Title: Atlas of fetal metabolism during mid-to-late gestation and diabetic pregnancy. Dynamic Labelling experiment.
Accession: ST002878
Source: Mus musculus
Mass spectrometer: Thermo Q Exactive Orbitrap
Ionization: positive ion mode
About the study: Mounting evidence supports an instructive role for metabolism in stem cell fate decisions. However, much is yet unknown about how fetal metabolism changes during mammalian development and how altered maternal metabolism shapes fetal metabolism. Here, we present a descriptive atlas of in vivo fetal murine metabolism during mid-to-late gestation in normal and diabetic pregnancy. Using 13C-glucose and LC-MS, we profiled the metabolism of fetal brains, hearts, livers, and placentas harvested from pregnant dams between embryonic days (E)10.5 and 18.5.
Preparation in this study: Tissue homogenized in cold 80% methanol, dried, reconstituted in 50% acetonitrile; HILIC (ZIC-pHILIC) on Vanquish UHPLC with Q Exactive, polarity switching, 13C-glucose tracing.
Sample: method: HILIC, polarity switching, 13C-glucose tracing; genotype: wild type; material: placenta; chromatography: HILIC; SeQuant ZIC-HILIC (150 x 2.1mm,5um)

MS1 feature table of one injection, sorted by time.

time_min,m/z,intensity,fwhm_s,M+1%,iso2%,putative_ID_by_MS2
22.68,112.1122,3.4e5,26,-,-,C7H14N+
22.89,274.9095,2.8e5,20,3,-,
22.89,340.8812,1.5e5,16,-,-,
22.89,380.8735,9.3e4,16,-,-,
22.89,446.8453,9.3e4,16,-,-,
23.01,276.1950,1.7e6,13,19,-,C17H26NO2+
23.01,234.0765,1.2e6,360,7,5,
23.01,316.1874,2.5e5,13,-,-,
23.01,405.1983,2.0e5,13,20,-,
23.01,383.2163,1.6e5,17,20,-,
23.01,365.2059,1.5e5,17,20,-,
23.01,353.2059,1.0e5,17,19,-,
23.01,220.1326,1.0e5,13,-,-,
23.01,400.2429,8.7e4,17,19,-,
23.06,149.0231,1.1e6,13,8,-,
23.06,228.1953,4.2e5,13,12,-,C13H26NO2+
23.06,172.1329,3.8e5,16,9,-,C9H18NO2+
23.06,230.2473,3.1e5,13,13,-,
23.06,205.0856,2.8e5,13,12,-,
23.06,313.1424,2.8e5,10,22,-,
23.06,258.2785,2.3e5,13,-,-,
23.06,109.1014,2.1e5,16,9,-,
23.06,290.2680,1.9e5,13,-,-,
23.06,155.1063,1.5e5,16,8,-,
23.06,91.0546,1.5e5,13,-,-,
23.06,275.2573,1.2e5,13,-,-,
23.06,163.0750,1.1e5,13,-,-,
23.06,279.1583,1.0e5,13,-,-,
23.11,338.3406,9.2e5,10,24,-,
23.11,279.0925,7.7e5,13,20,-,
23.11,256.2628,1.8e5,10,18,-,
23.11,114.0914,1.6e5,381,-,-,
23.11,88.0761,1.4e5,97,-,-,
23.11,282.2783,1.1e5,13,16,-,
23.11,237.1955,1.0e5,13,13,-,
23.11,95.0607,1.0e5,58,7,11,C5H7N2+
23.28,202.1798,1.6e5,34,11,-,
23.34,171.1125,2.1e5,24,-,-,C8H15N2O2+
23.34,663.4516,1.4e5,20,45,11,
24.08,114.0913,1.4e5,45,-,-,
24.32,118.0863,1.1e5,41,-,-,
24.43,112.1122,3.9e6,89,-,-,C7H14N+
24.89,114.0913,1.5e5,51,-,-,
24.94,171.1124,2.0e5,41,-,-,C8H15N2O2+
24.94,168.9457,1.4e5,143,-,-,
25.46,168.9457,1.9e5,31,-,-,
25.80,168.9457,2.3e5,21,-,-,
25.85,114.0913,1.5e5,24,-,-,
26.08,171.1124,2.2e5,110,-,-,C8H15N2O2+
26.08,79.0217,1.5e5,48,-,-,
26.94,79.0217,1.4e5,31,-,-,
27.34,168.9457,5.1e5,93,-,-,
27.34,79.0217,1.4e5,28,-,-,
